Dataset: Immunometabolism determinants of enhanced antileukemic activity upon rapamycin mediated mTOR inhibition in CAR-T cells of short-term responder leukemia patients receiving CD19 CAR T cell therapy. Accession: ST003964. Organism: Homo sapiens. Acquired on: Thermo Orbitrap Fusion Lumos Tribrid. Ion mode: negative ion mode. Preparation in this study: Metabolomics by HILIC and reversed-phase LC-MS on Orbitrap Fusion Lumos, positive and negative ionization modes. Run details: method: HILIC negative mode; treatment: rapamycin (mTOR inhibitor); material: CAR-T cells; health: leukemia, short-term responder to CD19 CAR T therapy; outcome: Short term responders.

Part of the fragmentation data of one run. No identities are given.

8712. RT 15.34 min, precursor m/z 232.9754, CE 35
214.9140 1; 188.9853 1; 154.9471 2; 59.0136 100

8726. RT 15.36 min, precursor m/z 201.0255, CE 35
142.8201 90; 142.0006 97; 128.8242 100; 115.9210 100; 99.0645 91; 69.0060 90

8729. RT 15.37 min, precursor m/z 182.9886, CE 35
173.2441 58; 172.4275 48; 151.9755 47; 149.6367 51; 149.6280 59; 149.6195 100; 149.6101 69; 149.6019 78; 149.5940 53; 143.3530 42; 135.3770 46; 127.0010 47; 121.4137 44; 91.9118 44; 66.1692 44; 60.7252 40; 58.5367 45; 41.8414 46; 41.4779 42

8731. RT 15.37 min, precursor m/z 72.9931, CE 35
70.5960 100

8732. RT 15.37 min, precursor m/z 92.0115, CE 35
90.4115 70; 82.7470 64; 72.4668 78; 67.8183 71; 56.4735 65; 53.4458 66; 50.7283 100; 46.7140 81
